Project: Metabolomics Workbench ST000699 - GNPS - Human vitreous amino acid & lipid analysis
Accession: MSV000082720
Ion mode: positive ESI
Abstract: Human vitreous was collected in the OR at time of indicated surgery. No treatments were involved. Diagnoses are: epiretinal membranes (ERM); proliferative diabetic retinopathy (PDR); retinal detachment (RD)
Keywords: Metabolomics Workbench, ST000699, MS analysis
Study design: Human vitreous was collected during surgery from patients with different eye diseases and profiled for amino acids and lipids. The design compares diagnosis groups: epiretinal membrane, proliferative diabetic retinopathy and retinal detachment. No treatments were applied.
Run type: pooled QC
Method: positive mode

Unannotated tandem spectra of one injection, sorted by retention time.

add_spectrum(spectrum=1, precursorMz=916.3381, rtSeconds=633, msms=[(916.3349, 100), (611.8773, 50), (612.8840, 46), (613.8894, 19), (610.8710, 6), (614.8927, 2)])

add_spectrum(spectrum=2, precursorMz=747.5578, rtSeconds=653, msms=[(747.5595, 100), (369.3513, 29), (319.1934, 20), (379.2143, 8), (337.2080, 5), (175.1478, 2), (147.1150, 2), (243.2083, 1), (233.2213, 1), (135.1163, 1), (203.1752, 1), (745.1479, 1)])

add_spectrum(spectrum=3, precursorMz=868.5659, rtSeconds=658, msms=[(580.5375, 100), (579.5341, 42), (581.5402, 40)])

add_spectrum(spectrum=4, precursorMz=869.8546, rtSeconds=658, msms=[(581.5403, 100), (582.5435, 79), (580.5362, 53), (579.5331, 12)])

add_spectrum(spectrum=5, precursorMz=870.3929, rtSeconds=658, msms=[(581.5398, 100), (582.5413, 75), (580.5364, 53), (579.5338, 10)])

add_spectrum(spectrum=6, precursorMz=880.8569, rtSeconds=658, msms=[(579.5336, 100), (607.5635, 62)])

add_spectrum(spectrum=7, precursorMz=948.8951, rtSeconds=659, msms=[(948.8961, 100), (580.5369, 19), (579.5255, 9), (100.1127, 7), (945.9064, 2), (678.5019, 2), (569.5674, 2), (83.0892, 1), (678.5264, 1)])

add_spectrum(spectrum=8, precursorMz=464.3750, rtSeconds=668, msms=[(74.0980, 100), (464.3708, 69), (447.1212, 42), (431.0851, 19), (343.0130, 18), (429.0922, 17), (447.3383, 16), (88.1134, 16), (341.0139, 14), (149.0212, 10), (382.2992, 10), (149.0475, 9), (223.0670, 8), (342.0217, 7), (171.1351, 7), (102.1319, 6), (391.2846, 5), (381.3070, 5)])

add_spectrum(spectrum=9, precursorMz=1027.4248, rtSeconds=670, msms=[(634.9335, 100), (1027.4310, 94), (760.0203, 13), (635.9368, 10), (633.9294, 10)])

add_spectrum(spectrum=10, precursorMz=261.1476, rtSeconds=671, msms=[(98.9759, 100), (158.9964, 27), (140.0019, 25), (99.9796, 23), (160.0366, 21), (159.9989, 21), (141.0056, 19), (201.0697, 17), (201.0277, 12), (159.0341, 10), (142.0335, 9), (116.9860, 7), (220.0542, 7), (244.1415, 7), (177.0091, 6), (113.0594, 6), (200.0261, 5), (200.0516, 4)])

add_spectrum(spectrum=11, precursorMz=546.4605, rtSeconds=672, msms=[(357.2918, 100), (546.4640, 95), (356.2872, 89), (385.3225, 88), (384.3220, 49), (355.2845, 32), (385.2561, 21), (427.3055, 20), (529.3755, 14), (328.2583, 13), (383.3172, 9), (135.0813, 9), (155.1431, 8), (327.2602, 8), (413.2881, 7), (57.0753, 5), (127.1133, 5), (156.1453, 4)])

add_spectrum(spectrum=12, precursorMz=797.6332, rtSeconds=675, msms=[(369.3520, 100), (737.5742, 76), (755.5854, 29), (369.2330, 14), (309.2081, 8), (737.4070, 7), (387.2426, 6)])

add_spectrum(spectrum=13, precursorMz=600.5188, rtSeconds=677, msms=[(600.5106, 100), (439.3755, 93), (411.3424, 44), (102.1289, 33), (327.2521, 26), (383.3210, 14), (355.2836, 9), (155.1434, 5), (383.3022, 4), (127.1098, 4)])

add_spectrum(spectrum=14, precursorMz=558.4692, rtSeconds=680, msms=[(88.1132, 100), (558.4705, 50), (383.3177, 34), (369.2626, 27), (327.2528, 26), (355.2870, 24), (462.9808, 24), (369.2979, 22), (397.2862, 18), (397.3064, 17), (369.2824, 14), (397.3327, 8), (117.0944, 7), (95.0875, 6), (59.0618, 6), (127.1111, 4)])

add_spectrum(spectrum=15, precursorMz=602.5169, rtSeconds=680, msms=[(88.1139, 100), (441.3799, 29), (525.2238, 26), (427.3068, 19), (455.3348, 18), (102.1274, 16), (542.1593, 16), (537.2584, 16), (385.3223, 13), (542.2694, 11), (429.1547, 9), (441.3214, 8), (440.3857, 5), (413.2978, 5), (327.2477, 4)])

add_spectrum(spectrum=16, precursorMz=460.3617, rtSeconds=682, msms=[(299.2206, 100), (460.3626, 90), (271.1883, 52), (327.2541, 52), (355.2821, 32), (127.1101, 10), (299.1820, 8), (380.3413, 5), (155.1423, 5)])

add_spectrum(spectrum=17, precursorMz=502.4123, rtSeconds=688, msms=[(341.2311, 100), (327.2535, 89), (341.2674, 78), (467.4096, 48), (88.1130, 40), (355.2843, 32), (313.2363, 16), (485.3456, 16), (127.1112, 11), (313.2022, 10), (313.2715, 9), (369.2619, 6), (229.1433, 4), (442.0054, 4)])

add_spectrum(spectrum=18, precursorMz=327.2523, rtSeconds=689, msms=[(327.2514, 100), (266.9879, 71), (224.9783, 45), (127.1118, 16), (57.0730, 8), (215.0240, 5), (152.0609, 4), (233.0315, 4), (153.0720, 3), (251.0449, 3)])

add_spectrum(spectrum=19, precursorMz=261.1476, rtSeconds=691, msms=[(98.9760, 100), (159.9996, 25), (158.9943, 24), (140.0009, 24), (178.0061, 20), (142.0323, 18), (201.0112, 14), (159.0334, 13), (99.9799, 13), (160.0353, 12), (159.0105, 12), (201.0719, 12), (141.0081, 11), (177.0055, 8), (201.1140, 8), (160.0465, 7), (226.1917, 5), (88.1138, 4)])

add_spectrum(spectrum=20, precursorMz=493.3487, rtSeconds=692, msms=[(102.1286, 100), (493.3487, 74), (103.1321, 28), (327.2513, 5)])

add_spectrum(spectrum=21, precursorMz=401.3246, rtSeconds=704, msms=[(88.1126, 100), (280.9314, 98), (383.3224, 56), (340.9704, 54), (296.9576, 44), (298.9427, 36), (89.1150, 35), (59.0628, 23), (98.9757, 17), (341.0898, 17), (314.9655, 13), (269.1138, 12), (229.1789, 11), (214.9544, 5), (105.0270, 5), (180.9755, 5), (340.9441, 5), (340.9978, 5)])

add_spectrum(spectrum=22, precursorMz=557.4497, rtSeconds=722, msms=[(557.4506, 100), (59.0625, 31), (413.2624, 13), (497.2760, 7), (497.1391, 5), (497.2166, 5), (479.2475, 5), (540.1720, 4), (497.2571, 1)])

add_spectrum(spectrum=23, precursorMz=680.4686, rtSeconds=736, msms=[(663.4513, 100), (607.3881, 31), (495.2654, 21), (551.3273, 21), (680.4771, 13), (439.2043, 4)])

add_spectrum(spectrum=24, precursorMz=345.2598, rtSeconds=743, msms=[(262.9808, 100), (328.0811, 54), (181.0143, 28), (104.9928, 23), (199.0249, 21), (327.2519, 19), (180.9784, 9), (201.1478, 8), (328.2036, 7), (138.9669, 6), (225.0046, 5), (241.0711, 4)])

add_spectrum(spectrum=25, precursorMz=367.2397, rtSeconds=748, msms=[(280.0951, 100), (263.0178, 97), (220.9709, 86), (88.1133, 66), (265.9870, 32), (279.0906, 29), (89.1156, 19), (281.0277, 13), (322.9874, 9), (306.9682, 9), (306.9413, 9), (278.9643, 9), (265.0176, 8), (98.9757, 8), (307.0124, 7), (104.9908, 7), (181.0144, 7), (221.0020, 6)])

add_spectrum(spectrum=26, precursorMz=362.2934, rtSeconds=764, msms=[(327.2526, 100), (201.1480, 58), (127.1117, 11), (57.0727, 6), (345.2642, 6), (362.2918, 5)])

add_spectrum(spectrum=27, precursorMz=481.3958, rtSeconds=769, msms=[(481.3967, 100), (88.1133, 92), (413.2674, 54), (420.9679, 53), (89.1162, 38), (256.9990, 28), (338.9674, 23), (403.2567, 21), (316.9057, 19), (275.0119, 14), (256.9638, 10), (379.0272, 7), (373.9719, 7), (262.9802, 6), (90.1201, 5), (421.2197, 4), (361.0167, 4)])

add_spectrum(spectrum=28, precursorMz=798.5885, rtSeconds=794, msms=[(391.2833, 100), (149.0232, 19), (798.5838, 17), (279.1579, 9), (167.0330, 8)])

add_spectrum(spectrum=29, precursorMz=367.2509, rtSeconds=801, msms=[(367.2455, 100), (280.0964, 29), (263.0176, 27), (220.9697, 24), (88.1130, 14), (279.0928, 8), (265.9879, 5), (104.9929, 4), (89.1154, 4), (307.0095, 3), (202.0485, 3), (306.9195, 3), (281.0259, 2), (322.9670, 2), (180.9716, 2), (105.0296, 2), (221.0102, 2), (181.0130, 2)])

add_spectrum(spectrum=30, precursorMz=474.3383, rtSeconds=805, msms=[(439.3769, 100), (474.3442, 61), (327.2550, 38), (313.2008, 36), (313.2734, 25), (414.2677, 22), (201.1476, 18), (313.2362, 16), (355.2809, 15), (377.3268, 14), (127.1107, 8), (341.2306, 6), (285.1688, 6), (394.3527, 6), (285.2019, 6), (88.1126, 6), (299.2205, 6), (59.0632, 6)])

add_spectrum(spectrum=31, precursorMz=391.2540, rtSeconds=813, msms=[(149.0236, 100), (167.0339, 13), (279.1596, 6)])

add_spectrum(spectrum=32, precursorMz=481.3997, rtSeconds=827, msms=[(88.1129, 100), (481.3929, 93), (413.2660, 57), (89.1156, 45), (420.9709, 44), (256.9988, 41), (379.0156, 34), (338.9713, 24), (275.0107, 19), (256.9626, 16), (316.9159, 13), (90.1214, 11), (403.2546, 8), (214.9563, 7), (319.0060, 6), (316.9687, 5), (300.9959, 5)])

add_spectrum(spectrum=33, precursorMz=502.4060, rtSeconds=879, msms=[(341.2312, 100), (327.2530, 81), (341.2688, 70), (467.4080, 47), (88.1133, 28), (355.2840, 28), (313.2376, 16), (485.3442, 12), (313.2722, 11), (313.2018, 9), (127.1119, 8), (141.0908, 6), (57.0718, 5)])

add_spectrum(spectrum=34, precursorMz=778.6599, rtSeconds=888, msms=[(743.6194, 100), (778.6577, 85), (761.6337, 27), (491.3379, 17), (473.3279, 15), (221.0483, 12), (237.0431, 9), (725.6118, 6), (461.2913, 5)])

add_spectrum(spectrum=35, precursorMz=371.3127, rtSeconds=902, msms=[(268.9759, 100), (166.9514, 22), (59.0631, 18), (266.9840, 14), (371.3143, 14), (311.0136, 10), (164.9536, 8), (129.0538, 7), (184.9615, 7), (194.9585, 6), (288.9479, 6), (224.9757, 5), (354.3757, 5)])

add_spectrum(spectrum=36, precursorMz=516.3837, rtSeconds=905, msms=[(355.2837, 100), (327.2523, 58), (127.1112, 8)])

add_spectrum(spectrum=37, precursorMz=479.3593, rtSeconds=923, msms=[(88.1130, 100), (89.1160, 22)])

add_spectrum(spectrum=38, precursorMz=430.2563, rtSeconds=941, msms=[(88.1131, 100), (333.2945, 21), (384.3342, 10), (102.1275, 9), (269.1743, 5)])

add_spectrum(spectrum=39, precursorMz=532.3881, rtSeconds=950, msms=[(515.4113, 100), (329.2140, 39), (143.0155, 31), (371.2419, 15), (532.3868, 14), (327.2521, 6), (413.2897, 4)])

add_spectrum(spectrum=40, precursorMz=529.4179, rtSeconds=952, msms=[(529.4236, 100), (59.0624, 55), (469.2049, 19), (139.1221, 19), (425.0143, 15), (413.2631, 12), (424.9852, 7), (102.1281, 6), (443.0314, 6), (409.0336, 5), (381.0070, 5)])

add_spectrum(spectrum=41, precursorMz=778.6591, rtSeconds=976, msms=[(743.6207, 100), (778.6566, 77), (761.6312, 28), (491.3377, 16), (473.3304, 15), (221.0471, 9), (237.0420, 7), (725.6145, 6), (731.5895, 4), (489.3221, 4)])

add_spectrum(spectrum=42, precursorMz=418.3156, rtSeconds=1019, msms=[(383.3147, 100), (229.1793, 32), (418.3172, 11), (257.1731, 9), (229.1443, 8), (257.2109, 6), (401.3267, 5), (155.1427, 5)])

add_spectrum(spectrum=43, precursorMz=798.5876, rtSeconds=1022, msms=[(391.2835, 100), (149.0225, 20), (798.5867, 12), (279.1574, 9), (167.0334, 7), (261.1486, 4)])

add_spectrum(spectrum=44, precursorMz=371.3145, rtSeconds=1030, msms=[(268.9766, 100), (166.9512, 28), (371.3168, 19), (59.0626, 17), (129.0549, 10), (266.9787, 9), (184.9617, 7), (354.3680, 7), (164.9534, 6), (194.9581, 6), (88.1124, 4)])

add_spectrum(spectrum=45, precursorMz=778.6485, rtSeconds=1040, msms=[(743.6199, 100), (778.6574, 85), (761.6310, 26), (491.3405, 19), (473.3277, 17), (221.0477, 12), (237.0427, 9), (725.6074, 4), (489.3251, 4)])

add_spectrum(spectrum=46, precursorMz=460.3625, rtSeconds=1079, msms=[(299.2207, 100), (460.3607, 92), (271.1898, 53), (327.2502, 47), (355.2828, 40), (299.1850, 11), (127.1121, 11), (57.0722, 4), (155.1410, 4), (298.2746, 4), (355.2417, 4)])

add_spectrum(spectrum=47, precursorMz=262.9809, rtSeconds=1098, msms=[(262.9806, 100), (104.9926, 55), (101.0091, 48), (143.0210, 38), (143.0552, 21), (119.0180, 20), (82.9968, 19), (161.0296, 18), (180.9779, 14), (161.0650, 13), (203.0377, 13), (203.1107, 13), (98.9762, 10), (101.9746, 8), (203.0794, 8), (100.9714, 7), (162.0005, 6), (159.0292, 6)])

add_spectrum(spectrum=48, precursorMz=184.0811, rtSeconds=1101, msms=[(82.9990, 100), (101.0087, 95), (124.0238, 62), (143.0568, 30), (184.0796, 15), (119.0167, 14), (161.0644, 13), (142.0308, 9), (142.0369, 9), (111.0023, 6), (165.9947, 6), (119.0288, 6)])

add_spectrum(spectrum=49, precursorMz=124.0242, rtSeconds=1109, msms=[(82.9988, 100), (101.0081, 67), (124.0228, 56), (64.9290, 56), (107.0786, 33), (64.0180, 28), (105.9531, 21), (81.0546, 18), (80.0527, 16), (108.0674, 12), (89.0616, 5)])
